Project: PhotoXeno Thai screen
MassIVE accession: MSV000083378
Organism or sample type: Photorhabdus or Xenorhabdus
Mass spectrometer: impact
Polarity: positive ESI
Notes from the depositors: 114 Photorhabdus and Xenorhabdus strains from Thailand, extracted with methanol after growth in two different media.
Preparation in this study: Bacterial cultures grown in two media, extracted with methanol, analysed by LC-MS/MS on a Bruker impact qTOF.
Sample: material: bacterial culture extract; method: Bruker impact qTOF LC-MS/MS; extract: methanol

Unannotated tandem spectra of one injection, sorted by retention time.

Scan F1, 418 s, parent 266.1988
129.1013 / 100
95.0846 / 38
167.0602 / 27
152.0697 / 26
191.0854 / 24
105.0689 / 16
109.0989 / 16
97.9681 / 16
101.1101 / 14
202.0772 / 14
147.1124 / 13
191.1189 / 13
252.0870 / 12
130.0856 / 12
206.0631 / 11
123.1163 / 11
192.0929 / 11
193.0949 / 11
223.0854 / 11
120.0434 / 10
155.0591 / 10
209.1279 / 10

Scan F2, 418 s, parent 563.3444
329.1826 / 100
187.1083 / 56
563.3460 / 52
270.1821 / 50
129.1017 / 31
213.1241 / 25
157.0967 / 20
116.0689 / 18
383.2657 / 14
428.2498 / 14
330.1844 / 13
560.9251 / 12
554.3442 / 11
561.4327 / 10
552.9351 / 9
214.1263 / 8
271.1829 / 8
199.1799 / 7
484.3130 / 7
258.1462 / 7
435.8427 / 7
554.8426 / 6

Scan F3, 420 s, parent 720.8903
129.1015 / 100
157.0971 / 72
243.1339 / 67
215.1392 / 38
720.8942 / 30
681.8729 / 28
270.1812 / 24
682.1221 / 21
681.6203 / 19
183.1497 / 19
399.2244 / 15
356.2178 / 14
682.3738 / 12
682.6255 / 8
211.1424 / 8
244.1373 / 7
512.3083 / 7
312.1929 / 6
216.1416 / 6
130.1041 / 5
158.0996 / 5
116.0698 / 5

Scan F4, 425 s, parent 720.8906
129.1015 / 100
157.0970 / 64
720.8942 / 61
243.1337 / 54
215.1387 / 29
681.8721 / 27
270.1810 / 23
681.6204 / 22
682.1225 / 22
399.2234 / 14
682.3746 / 13
356.2181 / 12
183.1490 / 12
682.6226 / 10
244.1372 / 8
130.1047 / 6
211.1447 / 6
512.3067 / 6
158.1012 / 6
271.1836 / 5
216.1428 / 5
682.8720 / 4

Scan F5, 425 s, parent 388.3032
388.3061 / 100
385.2929 / 25
382.3029 / 12
129.1014 / 10
385.7931 / 8
382.9667 / 5
294.8936 / 5
257.1968 / 4
376.7808 / 4
374.2887 / 4
386.2948 / 3
384.3036 / 2
344.1469 / 2
379.3166 / 2
95.0839 / 2
383.2972 / 2
214.9891 / 2
116.0687 / 2
308.9744 / 2
136.9740 / 2
295.2275 / 2
374.9635 / 2

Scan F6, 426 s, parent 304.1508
129.0689 / 100
133.0637 / 22
130.0722 / 17
129.1011 / 16
157.0645 / 14
115.0538 / 12
128.0615 / 12
132.0803 / 8
95.0842 / 8
192.1007 / 6
105.0683 / 5
175.0775 / 4
168.0044 / 4
107.0842 / 3
109.1016 / 3
134.0684 / 3
115.0847 / 3
136.9737 / 3
112.0751 / 3
257.1974 / 3
126.0904 / 3
134.9557 / 3

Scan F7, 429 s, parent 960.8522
267.1338 / 100
574.9455 / 27
484.2433 / 23
960.8519 / 22
575.4503 / 22
506.2283 / 16
531.2598 / 16
270.1789 / 15
575.9437 / 14
629.3308 / 14
455.8551 / 14
529.2069 / 14
301.1530 / 13
268.1377 / 13
297.1562 / 13
530.2609 / 13
642.9420 / 13
582.4542 / 12
230.1119 / 11
567.9067 / 10
582.9553 / 10
505.4362 / 10

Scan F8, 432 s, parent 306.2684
129.0691 / 100
129.1012 / 46
133.0637 / 22
157.0641 / 18
95.0842 / 17
115.0532 / 12
130.0724 / 11
109.0999 / 10
175.0751 / 10
304.1541 / 9
275.2070 / 8
257.1983 / 8
123.1159 / 7
192.1019 / 7
306.2701 / 7
135.1167 / 6
136.9730 / 6
147.1127 / 6
119.0840 / 5
144.0807 / 5
130.1036 / 5
132.0809 / 5

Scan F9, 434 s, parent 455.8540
455.8531 / 100
129.1011 / 79
116.0696 / 34
453.6575 / 25
324.1342 / 23
370.2917 / 21
213.1613 / 20
257.1969 / 19
374.9611 / 18
378.0836 / 18
437.2821 / 18
129.0682 / 17
324.2879 / 17
95.0847 / 16
447.6514 / 16
435.9678 / 16
245.1843 / 15
431.3092 / 15
418.9706 / 14
150.9514 / 14
358.0748 / 14
452.3022 / 14

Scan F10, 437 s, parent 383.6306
378.2857 / 100
129.1015 / 55
377.9635 / 35
378.7868 / 32
257.1978 / 19
369.7731 / 19
308.9751 / 13
303.0972 / 13
364.9455 / 12
380.2973 / 11
379.2881 / 10
290.2183 / 9
95.0833 / 9
375.7957 / 8
214.9879 / 8
115.0850 / 8
376.2917 / 7
370.2778 / 7
369.2784 / 7
366.3367 / 7
369.9527 / 6
136.9720 / 6

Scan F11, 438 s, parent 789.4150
217.0820 / 100
189.0868 / 96
789.4216 / 64
430.1948 / 49
331.1248 / 44
144.0651 / 33
243.1340 / 32
402.1987 / 22
256.0933 / 16
214.1195 / 15
215.1392 / 14
431.1946 / 14
183.1496 / 13
412.1844 / 13
190.0898 / 11
456.2444 / 10
528.2447 / 10
546.2572 / 10
784.6730 / 10
784.9150 / 10
672.3207 / 10
199.0712 / 9

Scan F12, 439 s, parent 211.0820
169.0761 / 100
193.0760 / 76
115.0533 / 28
167.0607 / 21
140.0484 / 17
170.0792 / 14
194.0790 / 13
168.0668 / 12
98.0585 / 11
192.0685 / 10
142.0636 / 9
154.0720 / 7
166.0648 / 7
116.0559 / 5
114.0908 / 5
185.0716 / 3

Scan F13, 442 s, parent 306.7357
144.0801 / 100
257.1647 / 38
172.0759 / 34
240.1388 / 24
198.0912 / 23
201.1021 / 22
197.0837 / 19
129.1017 / 19
145.0837 / 14
258.1669 / 13
184.0756 / 12
95.0846 / 9
241.1424 / 8
173.1068 / 8
199.0952 / 8
173.0797 / 7
170.0959 / 6
159.0914 / 6
215.1180 / 5
109.0996 / 5
191.0865 / 4
156.0801 / 4

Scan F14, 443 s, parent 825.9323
120.0800 / 100
183.1492 / 70
263.1024 / 56
129.1019 / 36
102.0540 / 35
235.1081 / 31
577.2606 / 30
215.1390 / 26
243.1346 / 25
312.1923 / 25
216.0982 / 24
211.1447 / 23
315.1670 / 21
147.1122 / 19
790.4219 / 18
287.1725 / 18
410.1990 / 17
819.3849 / 16
331.1236 / 15
430.1923 / 15
478.1921 / 14
790.7549 / 14

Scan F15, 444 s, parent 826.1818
826.1872 / 100
120.0797 / 44
263.1025 / 42
577.2602 / 23
410.1989 / 19
790.4216 / 19
235.1077 / 18
790.0864 / 17
819.3824 / 17
243.1348 / 15
790.7576 / 15
821.4328 / 14
364.1514 / 14
183.1482 / 13
102.0537 / 12
821.6823 / 12
466.7404 / 11
315.1655 / 11
264.1053 / 9
690.3414 / 9
410.7003 / 8
820.3900 / 8

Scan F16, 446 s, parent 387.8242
130.0645 / 100
159.0916 / 91
116.0694 / 24
253.0972 / 23
132.1013 / 22
144.0652 / 21
270.1236 / 19
132.0796 / 12
160.0947 / 12
131.0668 / 12
288.1346 / 10
187.0866 / 9
173.1276 / 8
312.1348 / 7
260.1390 / 7
129.1016 / 6
183.0919 / 6
245.1867 / 5
170.0593 / 5
254.0998 / 5
296.1257 / 5
215.1178 / 5

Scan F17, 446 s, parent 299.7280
144.0800 / 100
257.1647 / 69
240.1383 / 42
172.0744 / 41
198.0908 / 34
129.1016 / 32
201.1030 / 24
197.0840 / 15
145.0836 / 12
184.0761 / 9
258.1697 / 8
143.0699 / 8
241.1389 / 7
95.0849 / 6
195.1465 / 6
173.1067 / 6
215.1199 / 5
159.0909 / 5
201.1377 / 4
173.0797 / 4
111.0923 / 4
160.0944 / 4

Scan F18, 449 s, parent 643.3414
413.1826 / 100
159.0917 / 60
512.2504 / 59
431.1945 / 59
130.0638 / 58
129.1017 / 39
575.4431 / 37
116.0690 / 36
270.1274 / 35
312.1349 / 31
530.2581 / 31
574.9417 / 28
160.0935 / 26
173.1282 / 26
414.1853 / 25
296.1258 / 23
581.4249 / 22
572.4284 / 21
513.2529 / 20
574.4191 / 20
144.0660 / 18
406.6967 / 18

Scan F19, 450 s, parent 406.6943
406.6974 / 100
350.1554 / 31
189.1595 / 30
384.6838 / 11
397.6929 / 11
350.6570 / 9
190.1237 / 9
327.1515 / 8
130.0646 / 6
218.1180 / 6
341.1508 / 5
328.1424 / 4
284.1183 / 4
171.1481 / 4
129.1016 / 4
398.6991 / 3
385.1823 / 3
190.1607 / 3
327.6554 / 3
349.6612 / 2
400.8319 / 2
326.6598 / 2

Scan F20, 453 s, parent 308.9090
129.1016 / 100
275.2085 / 51
308.9124 / 26
95.0841 / 24
306.7397 / 23
147.1127 / 21
257.1976 / 17
219.0800 / 17
258.1820 / 16
266.2025 / 16
130.0849 / 14
302.9109 / 12
109.1002 / 12
306.2714 / 12
307.2404 / 11
297.7330 / 11
136.9739 / 11
101.1057 / 10
276.2115 / 8
203.0859 / 7
265.0847 / 7
187.0380 / 6

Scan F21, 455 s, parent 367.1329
367.1367 / 100
281.0999 / 95
195.0621 / 71
129.1017 / 37
282.1019 / 13
95.0847 / 9
195.1499 / 8
147.1123 / 7
212.1747 / 7
101.1062 / 6
257.1960 / 5
109.1005 / 5
130.1034 / 5
133.1004 / 5
109.0240 / 4
340.2685 / 3
130.0851 / 3
196.0667 / 3
139.0838 / 3
213.1616 / 3
191.1152 / 3
136.9726 / 3

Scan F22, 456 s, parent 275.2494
129.1005 / 100
194.9893 / 48
197.1284 / 42
95.0843 / 37
257.1970 / 24
139.0851 / 23
155.0495 / 22
273.1670 / 21
240.1742 / 21
183.1116 / 20
192.0947 / 18
220.0862 / 17
195.9449 / 16
109.1004 / 16
115.0854 / 15
129.1292 / 13
147.1142 / 13
136.9709 / 13
202.0793 / 13
102.0890 / 13
115.0521 / 12
144.0822 / 12

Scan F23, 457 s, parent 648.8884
328.1868 / 100
329.1832 / 73
441.2707 / 66
187.1077 / 41
300.1921 / 38
554.3546 / 25
428.2508 / 18
129.1015 / 18
442.2741 / 16
642.3816 / 13
211.1074 / 12
330.1856 / 12
229.1184 / 12
563.3499 / 10
258.1461 / 9
172.0967 / 8
541.3322 / 8
270.1819 / 7
116.0699 / 6
643.3839 / 6
555.3591 / 6
282.1812 / 6

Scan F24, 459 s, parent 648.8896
328.1867 / 100
329.1835 / 86
441.2707 / 67
300.1916 / 38
187.1080 / 34
554.3538 / 25
428.2519 / 24
642.3821 / 21
330.1848 / 19
129.1019 / 17
211.1080 / 16
229.1183 / 15
442.2750 / 15
555.3583 / 14
563.3470 / 12
541.3329 / 11
648.8929 / 10
258.1430 / 10
563.8484 / 8
172.0973 / 8
298.1763 / 8
270.1817 / 7

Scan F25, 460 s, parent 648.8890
328.1868 / 100
329.1837 / 84
441.2706 / 76
300.1926 / 38
187.1076 / 31
554.3536 / 22
642.3822 / 20
428.2515 / 18
211.1070 / 18
129.1017 / 16
442.2743 / 16
229.1181 / 12
330.1859 / 12
563.3472 / 11
172.0970 / 10
270.1814 / 9
258.1438 / 8
555.3586 / 8
648.8948 / 8
298.1752 / 7
144.1008 / 7
215.1393 / 6

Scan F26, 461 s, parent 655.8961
342.2028 / 100
329.1830 / 62
455.2852 / 58
225.1234 / 43
243.1341 / 32
314.2076 / 31
187.1074 / 29
343.2061 / 19
428.2506 / 16
568.3690 / 16
456.2898 / 14
330.1855 / 13
258.1473 / 10
642.3802 / 10
172.0976 / 9
226.1266 / 8
116.0698 / 8
441.2707 / 7
143.1174 / 7
570.3578 / 7
541.3362 / 7
328.1862 / 7

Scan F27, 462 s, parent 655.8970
342.2024 / 100
329.1822 / 61
455.2870 / 58
225.1233 / 48
243.1336 / 36
187.1080 / 30
314.2081 / 26
568.3703 / 18
343.2070 / 16
428.2493 / 15
456.2897 / 13
330.1846 / 10
143.1171 / 10
642.3782 / 10
655.8991 / 10
570.3577 / 8
570.8596 / 7
258.1458 / 7
569.3691 / 6
646.8985 / 6
541.3328 / 6
429.2580 / 6

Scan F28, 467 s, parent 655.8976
339.1320 / 100
342.2021 / 98
329.1816 / 61
455.2864 / 57
225.1230 / 43
243.1337 / 32
314.2086 / 30
187.1082 / 28
456.2892 / 26
568.3719 / 20
340.1345 / 19
343.2041 / 18
181.0729 / 18
642.3831 / 14
116.0697 / 13
646.8906 / 13
643.3854 / 10
226.1259 / 10
428.2508 / 10
172.0967 / 9
330.1870 / 9
655.8980 / 9

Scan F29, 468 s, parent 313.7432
130.0642 / 100
159.0915 / 90
188.0704 / 85
146.0593 / 50
170.0596 / 23
132.0799 / 23
129.1021 / 20
118.0645 / 19
144.0806 / 17
142.0647 / 14
130.0848 / 14
275.2069 / 13
147.1125 / 11
258.1808 / 11
189.0754 / 10
95.0840 / 9
109.1001 / 8
131.0671 / 7
143.0706 / 7
271.1434 / 7
195.1516 / 5
160.0943 / 5

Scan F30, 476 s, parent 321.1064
129.1021 / 100
152.9462 / 58
109.1003 / 46
134.9768 / 33
289.0865 / 29
205.1330 / 28
95.0851 / 28
321.1082 / 28
118.0640 / 25
120.0787 / 24
144.0806 / 24
188.0672 / 24
130.1077 / 24
130.0631 / 23
255.2152 / 23
146.0598 / 23
203.0846 / 21
267.1851 / 21
116.9668 / 21
162.9753 / 20
180.9851 / 20
222.1585 / 20

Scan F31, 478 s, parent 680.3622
215.1390 / 100
120.0798 / 32
301.1546 / 30
218.1177 / 26
319.1658 / 23
190.1220 / 12
677.8815 / 12
216.1421 / 10
448.2218 / 10
221.1271 / 8
463.2544 / 7
302.1579 / 7
678.3843 / 7
420.2278 / 6
466.2336 / 6
362.2081 / 5
169.1361 / 5
464.2570 / 5
249.1237 / 4
129.1000 / 4
467.2359 / 4
116.0688 / 3

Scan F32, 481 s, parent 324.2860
129.0999 / 100
152.9469 / 63
95.0833 / 51
147.1127 / 28
217.1350 / 27
150.9511 / 25
127.0861 / 23
168.9172 / 23
96.0856 / 22
144.0439 / 20
114.0880 / 19
144.0798 / 18
132.1027 / 18
107.9647 / 16
109.0998 / 16
289.1349 / 16
240.1731 / 16
189.1895 / 15
175.1239 / 15
100.1088 / 15
118.0768 / 14
214.9787 / 14

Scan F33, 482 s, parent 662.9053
329.1814 / 100
187.1079 / 70
356.2177 / 67
239.1393 / 52
253.1562 / 38
143.1161 / 34
257.1482 / 31
328.2236 / 30
469.3020 / 29
182.1156 / 27
330.1834 / 27
271.1617 / 27
428.2461 / 25
370.2325 / 24
258.1475 / 22
168.1006 / 17
371.2366 / 16
201.1237 / 16
129.1010 / 15
357.2228 / 15
298.1741 / 14
197.1302 / 13

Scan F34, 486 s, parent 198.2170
98.0594 / 100
154.0723 / 54
150.9990 / 24
124.1115 / 24
108.0779 / 20
100.0746 / 17
136.0475 / 16
137.1058 / 16
116.9746 / 16
141.1358 / 15
120.9512 / 15
152.0627 / 14
152.1059 / 14
103.9508 / 13
180.0974 / 13
191.0859 / 12
116.9097 / 11
128.9498 / 11
127.0337 / 10
155.0704 / 10
101.0572 / 10
98.0947 / 9

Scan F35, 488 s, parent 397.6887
130.0645 / 100
397.6934 / 37
341.1501 / 27
284.1159 / 15
341.6527 / 12
318.1509 / 11
332.1442 / 10
131.0679 / 10
388.6829 / 10
275.1044 / 10
327.1510 / 10
349.1207 / 9
374.6916 / 9
181.0291 / 8
129.1049 / 8
319.1345 / 7
321.1125 / 7
296.1325 / 6
200.0697 / 6
375.6781 / 6
195.0416 / 5
277.0599 / 5

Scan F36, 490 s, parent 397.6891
397.6924 / 100
341.1509 / 26
341.6519 / 14
321.1085 / 7
130.0659 / 7
284.1176 / 6
332.1452 / 6
318.1466 / 5
275.1126 / 4
388.6854 / 4
129.1009 / 4
144.0636 / 3
375.6794 / 3
340.6595 / 3
296.1353 / 3
376.1812 / 3
327.1480 / 3
342.1517 / 3
374.6865 / 2
389.1921 / 2
271.1098 / 2
370.9520 / 2

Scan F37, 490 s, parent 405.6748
405.6793 / 100
130.0647 / 83
326.1339 / 62
327.1324 / 35
359.6622 / 28
126.0527 / 20
132.1015 / 20
304.1239 / 19
365.0904 / 18
170.0600 / 18
361.1670 / 14
245.1895 / 14
382.6715 / 14
129.1022 / 13
257.0858 / 13
248.0789 / 13
383.1794 / 12
392.6762 / 12
338.0612 / 12
360.1618 / 11
131.0702 / 11
196.1324 / 9

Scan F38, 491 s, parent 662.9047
356.2177 / 100
329.1826 / 99
469.3018 / 69
328.2226 / 39
187.1073 / 38
428.2511 / 28
129.1012 / 26
582.3863 / 24
642.3820 / 21
470.3044 / 21
239.1395 / 20
357.2205 / 20
257.1487 / 14
200.1286 / 14
330.1850 / 13
270.1811 / 12
563.3465 / 12
258.1456 / 10
298.1761 / 9
662.9081 / 9
583.3904 / 9
172.1337 / 9

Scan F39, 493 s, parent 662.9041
356.2180 / 100
329.1821 / 86
469.3024 / 72
187.1077 / 37
328.2227 / 36
129.1016 / 23
428.2505 / 23
582.3859 / 22
642.3813 / 21
239.1391 / 20
470.3052 / 18
357.2198 / 16
330.1848 / 14
563.3472 / 13
662.9087 / 12
200.1277 / 11
257.1501 / 11
258.1462 / 10
370.2337 / 10
270.1815 / 9
541.3344 / 9
563.8490 / 8

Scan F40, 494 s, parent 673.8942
673.8959 / 100
356.2191 / 75
187.1076 / 74
469.3022 / 50
351.1642 / 45
329.1826 / 44
328.2234 / 35
574.3372 / 33
172.1338 / 26
257.1506 / 25
200.1286 / 21
357.2196 / 19
258.1464 / 19
664.3638 / 18
239.1391 / 18
129.1015 / 18
330.1850 / 16
253.1556 / 15
450.2349 / 14
664.8895 / 14
609.3481 / 14
574.8408 / 13

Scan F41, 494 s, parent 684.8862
684.8898 / 100
681.8809 / 81
682.3835 / 52
682.8858 / 23
683.3827 / 7
667.3543 / 4
660.3665 / 4
129.1006 / 3
356.2172 / 3
662.8816 / 3
663.3755 / 3
650.8614 / 3
682.4948 / 3
469.3027 / 2
619.8431 / 2
187.1083 / 2
672.8755 / 2
673.3788 / 2
172.1330 / 2
659.8652 / 2
651.3591 / 2
674.8918 / 2

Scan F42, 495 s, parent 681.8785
681.8822 / 100
329.1831 / 4
356.2205 / 3
659.8609 / 3
650.8617 / 3
469.3020 / 3
663.3737 / 2
662.8759 / 2
651.3647 / 2
187.1087 / 2
129.0999 / 2
673.8945 / 2
182.1145 / 2
642.3930 / 2
663.8679 / 2
328.2195 / 2
370.2270 / 2
672.8707 / 2
619.8356 / 2
660.3692 / 2
452.3131 / 2
463.3213 / 2

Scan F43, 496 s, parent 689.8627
685.8917 / 100
685.3907 / 73
689.8690 / 56
129.1018 / 45
239.1393 / 44
187.1072 / 42
626.8325 / 30
686.3984 / 29
356.2163 / 27
182.1163 / 23
329.1827 / 18
627.3334 / 17
253.1541 / 15
328.2209 / 14
366.0737 / 14
684.8867 / 12
686.8906 / 11
482.1750 / 9
357.2219 / 9
169.0951 / 9
330.1852 / 9
636.8250 / 9

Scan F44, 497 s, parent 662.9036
329.1819 / 100
356.2182 / 95
469.3018 / 65
328.2237 / 38
187.1076 / 37
642.3804 / 24
129.1017 / 24
428.2509 / 24
582.3857 / 20
357.2212 / 20
239.1386 / 19
470.3038 / 18
370.2334 / 18
330.1851 / 16
563.3466 / 16
483.3176 / 14
200.1280 / 14
662.9080 / 14
258.1451 / 12
270.1802 / 11
541.3333 / 11
257.1498 / 11

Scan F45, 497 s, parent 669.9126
329.1823 / 100
370.2338 / 99
253.1550 / 68
483.3178 / 64
187.1075 / 57
271.1655 / 41
342.2387 / 28
428.2512 / 27
371.2371 / 24
596.4015 / 23
642.3818 / 17
330.1847 / 17
384.2493 / 16
484.3207 / 15
200.1282 / 13
356.2188 / 13
182.1168 / 13
254.1582 / 12
143.1171 / 12
669.9152 / 11
258.1456 / 11
570.3550 / 10

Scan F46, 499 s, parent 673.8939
370.2336 / 100
329.1821 / 94
483.3177 / 63
253.1543 / 63
187.1073 / 51
271.1649 / 48
342.2382 / 38
428.2497 / 22
371.2364 / 22
484.3193 / 21
143.1170 / 20
642.3820 / 19
596.4007 / 18
330.1856 / 13
298.1759 / 13
258.1450 / 12
254.1572 / 10
200.1282 / 10
182.1182 / 10
272.1687 / 10
673.8964 / 10
384.2492 / 9

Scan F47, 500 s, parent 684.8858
370.2337 / 100
253.1544 / 98
680.9030 / 91
187.1078 / 85
681.8949 / 76
681.4036 / 67
684.8902 / 50
271.1658 / 50
329.1821 / 47
682.3924 / 41
483.3171 / 40
342.2364 / 24
351.1641 / 22
143.1172 / 20
254.1578 / 19
200.1285 / 17
371.2356 / 17
182.1178 / 17
581.8445 / 16
682.8979 / 15
172.1325 / 14
258.1466 / 14

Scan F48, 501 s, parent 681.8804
253.1551 / 100
187.1075 / 76
370.2344 / 71
271.1660 / 40
483.3170 / 37
329.1819 / 36
182.1177 / 35
342.2389 / 26
200.1287 / 26
254.1587 / 25
143.1168 / 24
351.1644 / 22
267.1685 / 16
371.2376 / 14
258.1441 / 13
450.2336 / 11
581.8461 / 10
172.1342 / 10
545.8266 / 10
285.1800 / 9
272.1685 / 9
171.1121 / 9

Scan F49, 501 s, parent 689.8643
253.1550 / 100
666.8777 / 68
670.3849 / 64
669.8854 / 59
680.3883 / 51
187.1054 / 50
182.1157 / 46
679.8849 / 44
271.1651 / 43
370.2311 / 35
667.3727 / 34
682.8928 / 32
683.3934 / 31
657.8677 / 29
680.8821 / 27
625.8515 / 25
510.8158 / 25
350.1031 / 25
267.1703 / 24
326.2072 / 24
626.8544 / 24
627.3486 / 23

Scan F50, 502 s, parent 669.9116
329.1823 / 100
370.2335 / 97
483.3179 / 61
253.1544 / 55
187.1080 / 48
384.2490 / 36
271.1652 / 35
428.2506 / 27
596.4013 / 26
342.2394 / 24
669.9144 / 22
371.2376 / 22
267.1697 / 19
497.3330 / 19
642.3812 / 18
143.1169 / 16
484.3201 / 16
330.1846 / 14
285.1809 / 14
570.3569 / 13
258.1447 / 10
182.1172 / 9

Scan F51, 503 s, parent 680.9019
680.9039 / 100
370.2344 / 86
187.1073 / 70
483.3159 / 50
253.1544 / 48
329.1817 / 42
267.1699 / 42
342.2386 / 36
271.1663 / 35
384.2484 / 30
371.2375 / 26
351.1637 / 25
581.3465 / 22
258.1440 / 21
497.3334 / 16
484.3194 / 15
596.4040 / 15
385.2496 / 14
171.1147 / 14
664.3652 / 13
659.8856 / 13
272.1649 / 12

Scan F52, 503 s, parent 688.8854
688.8898 / 100
684.8878 / 10
685.3947 / 10
685.8931 / 8
253.1558 / 4
370.2312 / 4
679.9659 / 4
657.8698 / 3
678.9733 / 3
686.3916 / 3
625.8521 / 3
667.3536 / 3
681.8922 / 3
622.8403 / 3
615.8557 / 3
667.3847 / 3
213.1221 / 3
215.1432 / 3
670.8702 / 2
671.3778 / 2
626.3483 / 2
384.2516 / 2

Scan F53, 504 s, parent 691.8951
691.8989 / 100
688.8918 / 95
689.3922 / 66
689.8932 / 25
690.3904 / 5
679.8972 / 5
384.2513 / 5
370.2359 / 4
626.8513 / 4
215.1394 / 4
627.3507 / 4
687.8861 / 4
116.0701 / 4
342.2364 / 4
670.8722 / 4
681.8912 / 3
688.9823 / 3
680.8829 / 3
679.9730 / 3
684.2023 / 3
636.8512 / 3
253.1534 / 3

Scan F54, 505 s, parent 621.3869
232.1295 / 100
370.2331 / 88
253.1546 / 47
298.1773 / 44
129.1013 / 40
342.2372 / 32
161.0918 / 32
331.1981 / 30
483.3165 / 27
196.1330 / 23
316.1878 / 23
270.1816 / 20
186.1480 / 20
143.0809 / 20
197.1294 / 19
215.1403 / 16
271.1653 / 16
214.1442 / 15
484.3185 / 14
187.1441 / 14
545.3250 / 13
371.2346 / 12

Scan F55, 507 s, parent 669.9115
370.2336 / 100
329.1821 / 87
483.3174 / 62
187.1079 / 42
342.2393 / 33
428.2505 / 28
129.1014 / 26
253.1544 / 24
596.4019 / 24
371.2368 / 22
642.3820 / 19
484.3197 / 18
330.1852 / 16
271.1662 / 15
214.1442 / 14
563.3469 / 12
270.1813 / 11
298.1766 / 10
669.9156 / 9
258.1447 / 9
597.4023 / 9
356.2179 / 8

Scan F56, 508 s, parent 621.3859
370.2335 / 100
232.1295 / 96
483.3174 / 57
342.2388 / 47
331.1977 / 39
129.1007 / 34
253.1546 / 27
596.4036 / 18
545.3288 / 18
214.1435 / 17
271.1650 / 15
371.2349 / 15
484.3187 / 14
161.0922 / 14
298.1749 / 12
215.1404 / 11
143.0809 / 10
186.1499 / 10
514.8212 / 10
233.1321 / 9
270.1809 / 8
316.1886 / 8

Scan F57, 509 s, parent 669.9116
370.2336 / 100
329.1819 / 85
483.3175 / 71
342.2385 / 37
187.1076 / 36
428.2501 / 26
253.1547 / 22
596.4012 / 21
371.2362 / 21
129.1013 / 20
484.3201 / 18
642.3812 / 17
563.3472 / 13
330.1842 / 13
214.1438 / 12
271.1657 / 12
270.1814 / 10
669.9155 / 10
258.1450 / 9
541.3339 / 8
563.8506 / 8
298.1757 / 8

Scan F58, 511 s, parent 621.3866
232.1293 / 100
370.2337 / 86
483.3185 / 62
342.2383 / 39
253.1544 / 30
331.1982 / 26
129.1017 / 25
371.2379 / 21
545.3309 / 20
484.3210 / 20
214.1437 / 19
596.4023 / 18
186.1483 / 14
514.8207 / 14
316.1862 / 13
270.1831 / 13
298.1747 / 13
271.1671 / 11
161.0917 / 10
444.2818 / 9
233.1319 / 8
215.1411 / 8

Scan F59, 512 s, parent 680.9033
680.9054 / 100
370.2334 / 90
187.1077 / 71
483.3169 / 51
329.1821 / 43
342.2387 / 36
351.1639 / 32
253.1549 / 28
129.1017 / 26
214.1446 / 25
574.3402 / 22
574.8416 / 19
371.2363 / 18
271.1650 / 16
484.3208 / 15
596.4030 / 15
186.1488 / 14
343.1979 / 12
671.9013 / 12
664.3627 / 11
258.1451 / 11
450.2307 / 11

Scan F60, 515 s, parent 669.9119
370.2335 / 100
329.1820 / 85
483.3173 / 71
187.1076 / 34
342.2388 / 34
596.4008 / 23
642.3815 / 22
253.1546 / 22
428.2504 / 21
129.1015 / 20
484.3198 / 19
371.2368 / 19
563.3475 / 18
669.9158 / 15
214.1438 / 15
330.1851 / 14
563.8497 / 11
271.1656 / 11
541.3342 / 10
660.9098 / 10
270.1813 / 10
258.1451 / 8

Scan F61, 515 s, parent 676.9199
384.2493 / 100
329.1823 / 85
267.1702 / 63
497.3330 / 58
187.1077 / 44
285.1811 / 38
356.2542 / 26
428.2507 / 22
385.2520 / 20
610.4172 / 19
498.3359 / 17
642.3811 / 15
330.1848 / 13
570.3551 / 12
676.9235 / 12
370.2335 / 11
214.1440 / 11
196.1329 / 11
143.1171 / 10
268.1739 / 9
483.3176 / 9
258.1451 / 9

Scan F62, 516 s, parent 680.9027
384.2493 / 100
329.1820 / 89
267.1704 / 69
497.3334 / 51
187.1074 / 48
285.1810 / 37
356.2540 / 27
428.2508 / 23
385.2524 / 23
330.1849 / 17
610.4164 / 17
498.3370 / 16
642.3815 / 15
143.1168 / 13
370.2339 / 13
196.1334 / 12
570.3553 / 12
680.9054 / 11
214.1445 / 10
268.1739 / 9
258.1453 / 9
676.9240 / 9

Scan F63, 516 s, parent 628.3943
384.2493 / 100
232.1292 / 80
267.1704 / 62
497.3331 / 43
285.1812 / 38
356.2545 / 24
331.1984 / 23
385.2514 / 18
610.4163 / 17
498.3354 / 15
545.3297 / 13
521.8295 / 12
316.1860 / 11
196.1331 / 11
268.1739 / 11
298.1770 / 11
214.1440 / 10
161.0927 / 10
143.1170 / 10
628.3994 / 9
284.1945 / 9
444.2833 / 8
